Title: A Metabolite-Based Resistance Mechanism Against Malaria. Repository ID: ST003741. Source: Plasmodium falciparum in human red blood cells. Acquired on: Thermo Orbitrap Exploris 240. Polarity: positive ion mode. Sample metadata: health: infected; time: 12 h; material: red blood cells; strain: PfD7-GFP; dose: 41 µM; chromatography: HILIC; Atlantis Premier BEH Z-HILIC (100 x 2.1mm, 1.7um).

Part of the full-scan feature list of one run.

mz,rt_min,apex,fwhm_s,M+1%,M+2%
800.525,16.73,1.7e5,13,-,-
758.350,16.73,1.4e5,16,-,-
861.962,16.73,1.4e5,7,-,-
378.995,16.73,1.4e5,9,-,-
760.600,16.73,1.3e5,14,-,-
847.608,16.73,1.2e5,15,-,-
73.532,16.73,1.2e5,9,-,-
424.955,16.73,1.1e5,7,-,-
845.774,16.73,1.0e5,20,142,-
845.330,16.73,9.3e4,17,-,-
845.717,16.73,8.2e4,13,145,-
845.604,16.73,8.1e4,7,-,-
846.773,16.73,8.1e4,11,-,-
496.908,16.73,7.9e4,6,-,-
168.050,16.73,7.8e4,5,-,-
891.292,16.73,7.0e4,7,-,-
893.526,16.75,2.6e5,6,-,-
845.108,16.75,2.3e5,9,62,-
859.766,16.75,2.2e5,10,-,-
760.450,16.75,1.9e5,4,-,-
892.174,16.75,1.9e5,23,-,-
892.234,16.75,1.7e5,14,-,-
798.104,16.75,1.7e5,21,-,-
760.350,16.75,1.6e5,15,-,-
800.631,16.75,1.6e5,17,-,-
781.606,16.75,1.5e5,12,-,-
760.500,16.75,1.5e5,16,-,-
894.644,16.75,1.4e5,8,-,-
844.054,16.75,1.4e5,24,-,-
891.822,16.75,1.2e5,25,-,-
806.735,16.75,9.7e4,8,-,-
114.003,16.75,8.6e4,7,-,-
797.947,16.75,8.2e4,23,-,-
843.833,16.76,3.6e5,5,-,-
799.684,16.76,3.1e5,7,-,-
277.158,16.76,2.5e5,8,-,-
798.315,16.76,2.4e5,23,-,-
798.525,16.76,2.2e5,6,-,-
892.057,16.76,2.0e5,14,-,-
845.054,16.76,1.9e5,9,-,-
801.577,16.76,1.7e5,11,-,-
845.998,16.76,1.4e5,11,-,-
894.349,16.76,1.4e5,5,-,-
758.601,16.76,1.1e5,13,-,-
894.815,16.76,9.7e4,9,82,-
857.970,16.76,7.7e4,9,-,-
842.666,16.78,2.9e5,13,-,-
757.551,16.78,2.1e5,3,58,-
859.565,16.78,1.6e5,14,-,-
846.165,16.78,1.1e5,20,-,-
802.945,16.78,1.1e5,6,-,-
299.963,16.78,1.0e5,17,-,-
840.831,16.78,8.3e4,18,-,-
239.966,16.78,6.1e4,6,-,-
842.499,16.79,3.0e5,18,107,-
892.351,16.79,1.7e5,10,-,-
800.315,16.79,1.6e5,25,-,-
758.450,16.79,1.5e5,22,-,-
757.652,16.79,1.2e5,6,-,-
842.888,16.81,1.8e5,17,-,-
758.500,16.81,1.6e5,24,-,-
721.287,16.81,1.4e5,34,-,-
151.096,16.81,1.2e5,345,-,-
759.802,16.81,9.5e4,15,-,-
846.440,16.81,9.1e4,45,-,-
277.660,16.81,6.8e4,6,-,-
845.165,16.83,1.4e5,6,-,-
893.646,16.83,1.3e5,10,-,-
840.608,16.83,1.2e5,9,-,-
838.887,16.83,1.1e5,12,-,-
714.475,16.83,1.0e5,21,-,-
843.000,16.83,9.6e4,48,-,-
758.852,16.83,8.1e4,11,-,-
891.879,16.84,1.4e5,26,-,-
896.290,16.84,1.2e5,13,-,-
839.553,16.84,1.1e5,11,-,-
892.471,16.84,1.0e5,4,-,-
849.217,16.84,7.7e4,15,-,-
893.704,16.84,7.6e4,7,-,-
894.172,16.84,7.4e4,12,-,-
799.998,16.86,9.2e4,30,-,-
796.263,16.86,8.8e4,9,-,-
845.939,16.86,8.1e4,9,-,-
780.065,16.86,7.1e4,7,-,-
839.275,16.86,5.4e4,7,-,-
797.370,16.87,2.9e5,12,-,-
762.248,16.87,9.2e4,6,-,-
889.880,16.87,8.2e4,9,-,-
795.051,16.87,8.0e4,11,-,-
848.775,16.87,5.9e4,9,-,-
186.221,16.87,5.3e4,7,-,-
721.191,16.89,1.2e5,34,-,-
799.840,16.89,1.1e5,27,-,-
800.049,16.89,8.8e4,10,-,-
894.703,16.90,7.9e4,10,-,-
892.528,16.90,6.8e4,9,-,-
897.349,16.90,6.1e4,5,-,-
759.301,16.92,3.1e5,32,-,-
844.219,16.92,1.6e5,4,-,-
839.388,16.92,9.4e4,6,-,-
840.053,16.92,6.8e4,5,-,-
721.335,16.93,1.4e5,12,-,-
798.474,16.93,1.3e5,12,-,-
799.735,16.93,1.2e5,27,-,-
796.369,16.93,1.1e5,7,-,-
846.886,16.93,1.1e5,37,-,-
796.473,16.93,9.3e4,15,-,-
802.156,16.93,9.2e4,5,-,-
844.275,16.93,8.7e4,14,-,-
889.821,16.93,8.6e4,17,-,-
840.665,16.93,8.3e4,9,-,-
802.417,16.93,7.4e4,8,-,-
859.565,16.93,7.4e4,7,-,-
802.260,16.93,7.0e4,10,-,-
850.223,16.93,6.2e4,7,-,-
795.420,16.93,4.8e4,7,-,-
759.452,16.95,3.5e5,30,-,-
891.763,16.95,1.1e5,7,-,-
842.000,16.95,8.9e4,12,-,-
802.575,16.95,8.0e4,23,-,-
843.221,16.95,7.7e4,12,-,-
888.409,16.95,6.6e4,13,-,-
614.162,16.95,6.2e4,37,-,-
839.666,16.95,5.4e4,9,-,-
893.058,16.96,1.9e5,14,-,-
840.499,16.96,1.6e5,8,-,-
838.831,16.96,1.3e5,9,-,-
846.996,16.96,1.1e5,28,-,-
850.608,16.96,7.5e4,5,-,-
838.107,16.96,6.4e4,9,-,-
838.329,16.96,5.4e4,11,-,-
76.039,16.98,2.3e5,330,-,-
841.778,16.98,2.1e5,5,-,-
759.150,16.98,2.0e5,10,-,-
723.144,16.98,1.2e5,10,-,-
891.353,16.98,8.9e4,7,-,-
896.701,16.98,8.5e4,22,-,-
843.110,16.98,8.1e4,14,-,-
801.052,16.98,7.9e4,6,-,-
802.733,16.98,5.0e4,10,-,-
139.119,16.98,4.3e4,11,-,-
759.251,17.00,2.9e5,10,-,-
799.633,17.00,2.5e5,24,-,-
893.413,17.00,2.0e5,18,-,-
723.288,17.00,2.0e5,23,-,-
896.524,17.00,1.2e5,7,-,-
840.554,17.00,1.2e5,34,-,-
840.720,17.00,9.9e4,16,-,-
896.759,17.00,9.3e4,19,-,-
846.607,17.00,9.0e4,9,-,-
845.276,17.00,8.0e4,8,-,-
848.161,17.00,6.3e4,7,-,-
837.438,17.00,5.2e4,9,-,-
800.472,17.01,1.4e5,19,-,-
895.642,17.01,9.3e4,12,-,-
759.102,17.01,8.0e4,6,-,-
845.964,17.01,6.9e4,8,-,-
896.212,17.01,6.7e4,7,-,-
794.576,17.01,5.8e4,6,-,-
889.762,17.01,5.6e4,6,-,-
889.643,17.01,5.5e4,7,-,-
796.843,17.03,3.3e5,5,-,-
891.117,17.03,2.4e5,7,-,-
170.117,17.03,1.1e5,38,-,-
723.526,17.03,9.1e4,26,-,-
802.312,17.03,8.8e4,21,-,-
888.174,17.03,7.4e4,15,-,-
896.348,17.03,6.5e4,13,-,-
845.716,17.03,6.0e4,8,-,-
845.607,17.03,5.6e4,11,-,-
428.036,17.03,5.3e4,19,-,-
893.117,17.04,2.7e5,23,38,-
757.101,17.04,2.1e5,19,-,-
843.332,17.04,1.3e5,14,-,-
857.969,17.04,1.2e5,8,-,-
756.400,17.04,9.9e4,6,-,-
796.420,17.04,9.2e4,23,-,-
892.410,17.04,8.9e4,32,-,-
896.642,17.04,8.9e4,5,-,-
802.419,17.04,8.2e4,14,-,-
801.418,17.04,8.1e4,12,-,-
846.270,17.04,6.9e4,13,-,-
882.410,17.04,6.0e4,6,-,-
104.070,17.04,5.9e4,45,-,-
801.945,17.04,5.7e4,6,-,-
793.893,17.04,5.6e4,8,-,-
758.151,17.04,5.0e4,11,-,-
799.423,17.06,4.5e5,31,-,-
757.452,17.06,2.3e5,6,-,-
714.892,17.06,9.6e4,17,-,-
893.704,17.06,9.2e4,8,-,-
797.789,17.06,8.2e4,11,-,-
845.492,17.06,6.8e4,6,-,-
838.997,17.06,6.2e4,9,86,-
352.245,17.06,5.4e4,26,-,-
779.973,17.07,1.4e5,34,-,-
846.941,17.07,1.4e5,6,-,-
844.330,17.07,1.4e5,15,-,-
799.945,17.07,1.1e5,23,-,-
842.222,17.07,8.5e4,21,-,-
794.630,17.07,7.4e4,10,-,-
758.901,17.07,7.2e4,7,-,-
892.880,17.07,6.8e4,6,-,-
140.995,17.07,5.1e4,48,-,-
761.249,17.07,4.9e4,9,-,-
843.445,17.09,2.1e5,22,-,-
844.055,17.09,1.2e5,24,-,-
800.104,17.09,1.2e5,11,-,-
893.762,17.09,1.1e5,8,-,-
802.102,17.09,1.0e5,18,-,-
832.343,17.09,1.0e5,5,-,-
893.646,17.09,9.4e4,19,-,-
801.890,17.09,6.0e4,12,-,-
139.988,17.09,4.8e4,53,-,-
723.431,17.10,1.4e5,18,-,-
721.383,17.10,1.4e5,12,-,-
796.737,17.10,1.3e5,31,-,-
893.996,17.10,1.2e5,17,-,-
842.166,17.10,1.2e5,10,-,-
841.946,17.10,1.2e5,33,151,-
759.050,17.10,1.1e5,7,-,-
844.167,17.10,1.1e5,9,135,-
892.470,17.10,1.0e5,16,-,-
802.048,17.10,8.4e4,17,-,-
895.525,17.10,7.9e4,19,-,-
797.684,17.10,7.7e4,5,-,-
896.822,17.10,5.4e4,7,-,-
795.210,17.10,5.3e4,10,-,-
888.408,17.10,5.0e4,7,-,-
890.529,17.12,3.3e5,31,-,-
759.602,17.12,2.3e5,15,-,-
757.151,17.12,2.2e5,9,-,-
757.051,17.12,1.7e5,26,-,-
796.262,17.12,1.5e5,7,-,-
182.985,17.12,1.4e5,80,-,-
796.315,17.12,1.2e5,17,-,-
846.830,17.12,1.1e5,22,-,-
889.704,17.12,1.0e5,4,-,-
843.276,17.12,8.9e4,26,-,-
840.665,17.12,8.7e4,18,-,-
840.831,17.12,7.7e4,7,-,-
838.553,17.12,6.3e4,6,91,-
888.879,17.12,5.6e4,6,-,-
843.945,17.13,2.5e5,23,-,-
841.723,17.13,1.9e5,6,-,-
844.441,17.13,1.2e5,27,-,-
800.209,17.13,1.1e5,31,-,-
798.000,17.13,1.0e5,21,-,-
842.055,17.13,9.6e4,34,-,-
891.823,17.13,9.3e4,6,-,-
762.099,17.13,5.8e4,4,-,-
186.986,17.13,5.2e4,39,-,-
723.383,17.15,2.1e5,10,-,-
721.239,17.15,1.7e5,22,-,-
850.278,17.15,1.3e5,6,-,-
758.550,17.15,1.2e5,10,-,-
799.893,17.15,8.7e4,26,-,-
891.412,17.15,6.5e4,7,-,-
843.164,17.15,5.8e4,8,-,-
759.502,17.17,3.8e5,20,17,-
757.201,17.17,3.5e5,14,-,-
857.769,17.17,2.5e5,31,-,-
190.979,17.17,2.1e5,53,-,-
844.831,17.17,1.4e5,6,-,-
894.349,17.17,1.2e5,15,-,-
846.774,17.17,1.1e5,17,-,-
780.064,17.17,7.7e4,24,-,-
838.944,17.17,7.7e4,17,-,-
130.086,17.17,6.4e4,72,-,-
889.175,17.17,6.2e4,10,-,-
845.551,17.17,5.2e4,9,130,-
841.612,17.18,3.7e5,7,-,-
799.581,17.18,2.7e5,19,-,-
844.385,17.18,1.3e5,16,-,-
844.609,17.18,1.3e5,19,-,-
723.097,17.18,1.0e5,8,-,-
798.684,17.18,1.0e5,14,-,-
798.052,17.18,7.0e4,18,-,-
840.889,17.18,6.9e4,5,-,-
760.149,17.18,6.9e4,21,-,-
250.177,17.18,6.1e4,23,-,-
795.999,17.18,4.8e4,10,-,-
143.959,17.18,4.5e4,32,-,-
890.470,17.20,2.7e5,26,31,-
723.240,17.20,2.4e5,19,-,-
779.791,17.20,2.4e5,30,-,-
841.779,17.20,1.9e5,11,-,-
800.262,17.20,1.6e5,6,-,-
799.738,17.20,1.2e5,20,-,-
797.842,17.20,1.1e5,12,64,-
892.939,17.20,1.0e5,20,-,-
838.888,17.20,9.8e4,14,-,-
800.525,17.20,9.7e4,11,-,-
794.735,17.20,9.1e4,22,-,-
888.232,17.20,7.6e4,10,-,-
795.472,17.20,7.3e4,7,-,-
892.529,17.20,6.9e4,6,-,-
832.485,17.20,6.7e4,13,-,-
798.737,17.20,6.5e4,12,-,-
173.078,17.20,4.5e4,36,-,-
757.251,17.21,3.6e5,27,-,-
757.502,17.21,2.0e5,16,-,-
889.998,17.21,1.3e5,11,-,-
757.601,17.21,1.2e5,11,-,-
892.116,17.21,8.9e4,12,-,-
843.055,17.21,8.6e4,41,173,-
797.790,17.21,8.6e4,10,-,-
801.154,17.21,8.2e4,11,-,-
891.763,17.21,7.3e4,12,-,-
839.831,17.21,6.5e4,13,-,-
194.117,17.23,2.9e5,10,-,-
797.528,17.23,1.1e5,21,-,-
840.276,17.23,1.1e5,13,-,-
841.834,17.23,9.9e4,13,111,-
194.975,17.23,9.2e4,49,-,-
892.646,17.23,8.5e4,11,-,-
832.556,17.23,7.1e4,6,-,-
210.110,17.23,7.0e4,23,-,-
760.549,17.23,6.7e4,8,-,-
846.388,17.23,6.0e4,8,-,-
141.958,17.23,5.6e4,36,-,-
843.612,17.24,4.4e5,34,-,-
759.402,17.24,4.2e5,11,-,-
893.177,17.24,3.0e5,7,28,-
797.423,17.24,3.0e5,7,-,-
844.111,17.24,2.0e5,5,26,-
893.470,17.24,1.7e5,9,59,-
891.177,17.24,1.6e5,11,-,-
842.110,17.24,1.2e5,5,-,-
757.001,17.24,1.2e5,15,-,-
893.761,17.24,1.1e5,6,-,-
796.367,17.24,1.1e5,16,-,-
832.342,17.24,1.0e5,13,-,-
892.880,17.24,8.4e4,17,-,-
888.174,17.24,8.2e4,12,-,-
800.578,17.24,8.2e4,13,-,-
758.800,17.24,8.1e4,17,-,-
846.607,17.24,7.8e4,11,-,-
794.630,17.24,7.5e4,8,-,-
837.998,17.24,7.3e4,8,-,-
756.950,17.24,7.2e4,11,-,-
847.053,17.24,6.7e4,12,-,-
889.646,17.24,6.4e4,7,-,-
891.529,17.24,5.8e4,10,-,-
895.702,17.24,4.8e4,8,152,-
798.579,17.26,1.2e5,21,-,-
840.944,17.26,1.1e5,28,-,-
796.105,17.26,1.1e5,11,-,-
889.938,17.26,9.4e4,32,-,-
888.292,17.26,9.2e4,7,-,-
800.102,17.26,8.3e4,12,53,-
796.051,17.26,7.2e4,7,-,-
858.071,17.26,7.1e4,9,-,-
891.822,17.26,6.6e4,16,81,-
893.705,17.26,5.9e4,4,-,-
845.771,17.26,5.8e4,4,-,-
759.651,17.27,2.5e5,13,-,-
844.719,17.27,1.4e5,11,-,-
840.387,17.27,1.4e5,7,-,-
758.501,17.27,1.2e5,11,-,-
149.953,17.27,9.8e4,43,-,-
797.948,17.27,9.8e4,7,-,-
756.598,17.27,8.5e4,8,-,-
888.114,17.27,8.2e4,9,-,-
889.526,17.27,8.1e4,25,-,-
798.158,17.27,7.9e4,12,-,-
893.937,17.27,7.7e4,26,-,-
838.164,17.27,5.6e4,12,-,-
841.055,17.29,4.3e5,15,-,-
840.332,17.29,1.4e5,23,-,-
846.663,17.29,1.2e5,13,-,-
894.054,17.29,1.1e5,19,-,-
838.221,17.29,8.7e4,11,79,-
796.156,17.29,7.9e4,15,-,-
845.608,17.29,7.7e4,6,-,-
844.165,17.29,7.6e4,8,-,-
799.945,17.29,7.4e4,6,-,-
769.150,17.29,5.9e4,7,-,-
194.117,17.30,3.0e5,6,-,-
796.790,17.30,1.8e5,4,-,-
892.999,17.30,1.4e5,23,67,-
889.880,17.30,9.3e4,26,-,-
832.272,17.30,8.0e4,30,-,-
839.163,17.30,6.7e4,9,-,-
842.223,17.30,6.2e4,5,-,-
848.107,17.30,5.8e4,9,-,-
151.949,17.30,5.4e4,21,-,-
125.071,17.30,5.3e4,60,-,-
802.155,17.32,1.3e5,6,-,-
846.720,17.32,1.2e5,6,-,-
850.444,17.32,1.1e5,50,-,-
845.053,17.32,1.0e5,9,-,-
757.702,17.32,8.6e4,13,-,-
758.401,17.32,6.8e4,5,-,-
758.602,17.32,6.7e4,13,-,-
891.999,17.32,5.9e4,13,-,-
805.688,17.34,8.0e4,4,-,-
723.144,17.34,6.5e4,6,-,-
847.163,17.34,6.4e4,11,-,-
801.737,17.34,5.3e4,6,-,-
